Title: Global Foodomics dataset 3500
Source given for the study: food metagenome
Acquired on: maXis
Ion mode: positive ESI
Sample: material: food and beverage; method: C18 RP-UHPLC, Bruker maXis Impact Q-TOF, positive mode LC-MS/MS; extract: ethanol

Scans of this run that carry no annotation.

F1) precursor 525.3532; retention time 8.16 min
(525.3518 999)
(273.1806 67)

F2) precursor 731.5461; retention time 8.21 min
(184.0736 999)
(377.2660 942)
(378.2709 304)
(339.2916 83)
(379.2739 50)

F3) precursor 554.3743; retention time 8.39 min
(554.3726 999)
(340.3220 138)
(299.1957 70)
(283.2664 50)
(341.3260 43)
(184.0710 18)
(123.1158 15)

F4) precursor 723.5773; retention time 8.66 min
(379.2829 999)
(367.2825 457)
(380.2870 254)
(368.2884 116)

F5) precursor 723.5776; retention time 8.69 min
(379.2833 999)
(367.2833 399)
(380.2885 237)
(369.2999 203)
(368.2874 88)

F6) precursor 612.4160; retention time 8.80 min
(612.4141 999)
(612.4937 22)

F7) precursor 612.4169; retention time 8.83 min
(612.4156 999)

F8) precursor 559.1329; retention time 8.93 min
(559.1320 999)
(559.0538 41)

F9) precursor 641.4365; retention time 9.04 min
(641.4361 999)
(641.7450 10)
(641.5665 10)

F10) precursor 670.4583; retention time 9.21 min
(670.4589 999)
(184.0726 33)

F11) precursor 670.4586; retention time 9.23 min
(670.4584 999)
(184.0741 22)

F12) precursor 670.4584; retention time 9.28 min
(670.4585 999)
(184.0741 30)
(341.2388 21)

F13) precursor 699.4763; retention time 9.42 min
(699.4789 999)
(184.0729 32)

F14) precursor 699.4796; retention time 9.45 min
(699.4769 999)
(329.2478 15)

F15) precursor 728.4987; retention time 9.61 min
(728.5018 999)
(184.0733 313)
(339.2907 71)
(340.2909 56)
(125.0024 34)

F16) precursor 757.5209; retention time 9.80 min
(184.0739 999)
(757.5225 352)
(185.0767 35)

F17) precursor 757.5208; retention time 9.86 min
(184.0742 999)
(757.5228 705)
(185.0784 51)

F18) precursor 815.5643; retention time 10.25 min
(184.0737 999)
(815.5646 370)
(339.2906 41)
(335.2605 36)
(813.6352 36)
(185.0753 35)
(605.5511 32)

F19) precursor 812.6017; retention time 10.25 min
(184.0736 999)
(339.2956 73)
(599.5031 72)
(146.9849 60)
(207.9984 60)
(627.5343 48)
(809.5869 47)
(810.5604 45)
(185.0790 43)
(812.6093 39)
(125.0016 38)
(340.2957 36)
(751.5350 35)
(600.4983 32)

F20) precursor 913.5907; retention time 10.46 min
(913.5892 999)
(782.1985 51)

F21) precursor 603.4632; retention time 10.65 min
(603.4622 999)
(601.5295 115)
(601.4537 77)
(265.1747 68)
(319.2242 37)
(284.8123 31)
(339.2893 27)

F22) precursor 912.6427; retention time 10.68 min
(912.6454 999)
(226.9491 30)

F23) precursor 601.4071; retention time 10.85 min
(533.4195 999)
(534.4232 386)
(158.9618 91)
(598.7290 54)
(599.4008 52)
(535.4188 51)
(226.9648 41)

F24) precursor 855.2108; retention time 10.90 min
(855.2104 999)
(355.0693 44)
(299.0652 34)
(356.0732 33)
(226.9502 29)
(357.0720 22)
(359.0409 22)
(631.4924 22)
(633.5190 21)
(559.4328 18)
(285.0056 17)
(372.1042 16)

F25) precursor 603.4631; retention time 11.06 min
(603.4631 999)
(265.1803 42)
(601.5278 26)
(339.2886 16)

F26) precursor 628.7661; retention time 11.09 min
(628.7621 999)
(158.9648 636)
(319.2283 529)
(226.9522 431)
(375.2574 254)

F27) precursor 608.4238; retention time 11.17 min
(608.4230 999)
(200.9539 105)

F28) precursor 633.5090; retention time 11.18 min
(633.5115 999)
(631.4963 239)
(226.9525 102)
(321.2376 72)
(158.9640 57)
(200.9501 33)
(377.2643 31)
(631.5653 30)

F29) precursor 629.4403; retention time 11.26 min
(561.4528 999)
(562.4557 342)
(563.4582 83)
(321.2407 69)

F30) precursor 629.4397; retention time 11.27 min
(561.4521 999)
(562.4555 350)
(563.4564 57)
(321.2397 31)

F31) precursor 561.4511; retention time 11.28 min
(561.4506 999)
(559.5204 147)
(559.1319 38)
(158.9653 30)

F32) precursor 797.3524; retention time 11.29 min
(561.4514 999)
(562.4550 376)
(563.4563 117)
(661.5381 108)
(662.5474 98)
(659.5215 69)

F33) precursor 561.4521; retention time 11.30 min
(561.4527 999)
(559.5156 95)
(282.2820 23)

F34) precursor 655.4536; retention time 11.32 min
(587.4675 999)
(588.4707 400)
(321.2411 123)
(589.4766 72)
(377.2685 36)
(339.2936 30)

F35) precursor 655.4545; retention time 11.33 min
(587.4666 999)
(588.4706 403)
(589.4728 73)
(321.2410 51)

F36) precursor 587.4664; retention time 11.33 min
(587.4667 999)
(587.5483 161)
(586.5192 44)

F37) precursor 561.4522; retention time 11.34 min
(561.4502 999)
(559.5194 752)
(262.2549 181)
(559.1347 164)

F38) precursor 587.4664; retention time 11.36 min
(587.4676 999)
(585.4468 23)

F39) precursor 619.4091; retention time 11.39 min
(540.0095 999)
(477.9940 398)
(561.4519 310)
(475.9952 262)
(80.9480 234)
(393.9703 199)
(413.9724 188)
(558.0177 185)
(541.0096 152)
(331.9551 147)
(562.4653 133)
(455.9918 128)
(415.9703 126)

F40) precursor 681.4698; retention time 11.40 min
(613.4830 999)
(614.4869 448)
(615.4921 106)
(678.5757 36)

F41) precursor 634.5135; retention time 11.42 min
(634.5106 999)
(631.4845 257)

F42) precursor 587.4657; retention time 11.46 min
(587.4673 999)
(585.4510 498)
(585.5315 61)

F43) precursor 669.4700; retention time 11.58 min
(601.4821 999)
(602.4846 340)
(667.7889 245)
(667.4581 140)
(603.4874 76)
(90.9769 65)
(226.9507 61)
(311.2932 51)
(613.4836 45)
(667.0984 45)
(158.9646 37)

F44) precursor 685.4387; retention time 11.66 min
(685.4384 999)
(685.3201 5)

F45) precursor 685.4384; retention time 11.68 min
(685.4383 999)

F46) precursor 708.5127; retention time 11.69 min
(607.3937 999)
(663.4586 912)
(551.3297 898)
(495.2683 736)
(639.4981 496)
(664.4579 422)
(552.3334 387)
(608.3944 374)
(640.5008 267)
(496.2720 215)
(574.5209 108)
(439.2009 97)
(575.4646 89)
(665.4536 88)
(440.2043 79)
(609.3929 59)
(200.9535 56)
(641.5032 55)

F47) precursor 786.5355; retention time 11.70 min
(124.0869 999)
(125.0842 230)
(123.0912 111)
(607.3936 53)
(126.0894 44)
(495.2733 32)

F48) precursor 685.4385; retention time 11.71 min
(685.4384 999)

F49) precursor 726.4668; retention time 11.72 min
(685.4385 999)
(686.4423 518)
(687.4454 108)

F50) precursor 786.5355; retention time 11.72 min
(124.0875 999)
(125.0840 246)
(123.0922 111)
(663.4474 51)
(607.3843 48)
(126.0847 35)
(495.2657 33)
(122.0944 31)

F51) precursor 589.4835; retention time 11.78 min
(589.4844 999)
(587.5521 244)
(310.3049 49)
